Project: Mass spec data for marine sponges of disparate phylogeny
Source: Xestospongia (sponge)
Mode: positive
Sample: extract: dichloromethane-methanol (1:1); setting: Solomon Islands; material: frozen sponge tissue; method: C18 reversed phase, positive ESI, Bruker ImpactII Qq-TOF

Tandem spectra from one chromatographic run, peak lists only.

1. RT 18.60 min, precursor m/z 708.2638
299.025: 10
315.057: 8
333.067: 7
383.082: 7
433.120: 7
651.205: 30
652.210: 13
653.204: 15
667.237: 100
668.239: 40
669.233: 53
670.234: 16
671.217: 6
708.262: 74

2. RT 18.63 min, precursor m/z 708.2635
299.026: 8
315.057: 10
383.084: 6
415.109: 9
433.120: 6
651.206: 29
652.210: 10
653.206: 15
667.238: 100
668.241: 40
669.234: 47
670.235: 12
671.216: 8
708.264: 83

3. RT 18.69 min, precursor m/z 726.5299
111.044: 5
119.085: 100
120.089: 8
129.054: 6
135.080: 6
681.471: 7
726.530: 23

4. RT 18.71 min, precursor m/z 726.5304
111.044: 5
119.085: 100
120.089: 8
129.054: 6
135.080: 6
681.470: 8
726.529: 24

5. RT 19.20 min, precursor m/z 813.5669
184.073: 54
185.077: 5
534.263: 33
535.271: 100
536.275: 36
537.277: 8
810.641: 7
813.568: 59

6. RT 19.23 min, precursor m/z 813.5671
184.073: 49
534.263: 31
535.269: 100
536.273: 38
537.280: 5
810.637: 6
811.643: 4
813.567: 69

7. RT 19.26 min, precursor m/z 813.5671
184.073: 45
534.263: 32
535.270: 100
536.273: 38
537.276: 6
810.638: 6
813.567: 66

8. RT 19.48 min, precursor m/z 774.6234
184.073: 44
342.300: 6
428.351: 5
444.347: 11
459.347: 35
460.350: 12
486.359: 9
714.603: 5
724.588: 9
772.611: 7
774.625: 100

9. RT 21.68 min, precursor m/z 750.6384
69.070: 5
125.132: 10
184.073: 100
185.076: 7
255.210: 10
307.226: 7
325.236: 18
381.351: 21
382.355: 6
747.609: 6
748.618: 13
750.637: 9

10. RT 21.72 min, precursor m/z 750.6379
69.070: 5
125.132: 9
184.073: 100
185.077: 9
255.210: 7
307.227: 5
325.237: 14
381.351: 17
382.354: 4
747.608: 7
748.619: 14
750.637: 7

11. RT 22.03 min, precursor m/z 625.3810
126.054: 5
138.055: 6
204.086: 6
216.174: 7
230.190: 11
540.006: 8
622.030: 100
622.445: 6
623.032: 25
625.383: 9

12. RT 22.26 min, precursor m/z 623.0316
269.937: 11
289.943: 11
290.927: 11
331.953: 18
393.970: 38
413.977: 22
415.973: 16
455.987: 21
475.994: 26
477.990: 38
540.006: 82
541.008: 10
558.017: 32
623.033: 100

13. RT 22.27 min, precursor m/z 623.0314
125.991: 11
289.943: 13
331.954: 25
351.961: 17
393.971: 35
413.978: 20
415.972: 18
455.987: 29
475.994: 43
477.991: 42
540.007: 95
541.008: 12
558.016: 38
623.033: 100

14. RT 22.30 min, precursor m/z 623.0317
269.937: 14
289.943: 11
331.953: 22
351.958: 12
393.971: 34
413.977: 22
415.972: 19
455.988: 32
475.994: 29
477.989: 43
540.006: 86
541.011: 11
558.018: 37
623.033: 100

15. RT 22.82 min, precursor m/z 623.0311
125.991: 10
289.944: 12
331.954: 16
351.960: 11
393.971: 31
413.978: 18
415.973: 15
455.987: 22
475.995: 24
477.990: 38
540.006: 75
541.009: 9
558.017: 26
623.032: 100

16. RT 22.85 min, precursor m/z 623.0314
289.942: 10
290.927: 8
331.954: 18
351.960: 10
393.970: 31
413.977: 16
415.972: 17
455.987: 23
475.994: 24
477.990: 36
540.007: 76
541.008: 9
558.017: 23
623.032: 100

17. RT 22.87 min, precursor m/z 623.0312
289.945: 10
291.939: 8
331.954: 16
351.959: 14
393.971: 28
413.977: 14
415.973: 19
455.988: 25
475.993: 26
477.990: 37
540.007: 85
541.008: 9
558.017: 29
623.033: 100

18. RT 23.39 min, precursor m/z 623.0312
125.991: 10
289.943: 11
331.954: 17
333.948: 10
351.961: 11
393.970: 27
413.977: 14
415.973: 17
455.988: 20
475.994: 26
477.990: 31
540.006: 76
558.017: 27
623.032: 100

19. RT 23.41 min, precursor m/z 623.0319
289.943: 10
331.953: 18
351.961: 14
393.971: 24
413.977: 15
415.973: 15
455.988: 22
457.984: 9
475.995: 25
477.990: 41
540.006: 83
541.010: 8
558.017: 32
623.032: 100

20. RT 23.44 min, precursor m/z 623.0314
269.937: 10
289.943: 11
331.953: 19
351.961: 11
393.971: 32
413.977: 21
415.971: 16
455.987: 25
475.994: 29
477.990: 38
540.006: 84
541.008: 11
558.018: 28
623.032: 100

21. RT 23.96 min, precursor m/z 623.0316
269.936: 9
289.943: 11
331.953: 16
351.960: 17
393.971: 29
413.978: 17
415.972: 18
455.988: 24
475.993: 25
477.989: 45
540.006: 81
541.008: 10
558.018: 29
623.032: 100

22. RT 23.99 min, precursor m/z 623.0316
289.943: 9
291.939: 9
331.953: 14
351.960: 13
393.971: 32
413.977: 20
415.972: 17
455.987: 18
475.993: 25
477.989: 34
540.006: 74
541.009: 11
558.018: 26
623.032: 100

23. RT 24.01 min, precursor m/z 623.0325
269.936: 11
290.927: 10
331.954: 19
351.959: 14
393.971: 33
413.977: 16
415.973: 16
455.987: 28
475.994: 31
477.990: 41
540.006: 85
541.010: 9
558.018: 32
623.032: 100

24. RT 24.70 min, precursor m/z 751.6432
69.071: 5
125.000: 5
125.133: 9
184.073: 100
185.077: 11
255.211: 11
307.227: 6
325.237: 16
381.352: 22
382.355: 6
748.620: 18
749.626: 8
751.640: 5

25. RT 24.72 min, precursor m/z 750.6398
125.000: 4
125.132: 6
184.073: 100
185.077: 7
255.211: 6
307.227: 5
325.237: 9
381.351: 11
382.356: 4
747.609: 6
748.621: 12
750.637: 5

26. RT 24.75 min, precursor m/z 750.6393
125.132: 6
184.073: 100
185.077: 8
255.211: 7
307.227: 6
325.237: 11
381.351: 13
382.354: 5
747.609: 5
748.619: 12
750.638: 5

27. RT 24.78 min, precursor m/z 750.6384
69.070: 5
125.133: 7
184.073: 100
185.076: 7
255.210: 6
307.226: 6
325.237: 10
381.352: 13
382.355: 5
748.622: 11
750.637: 6
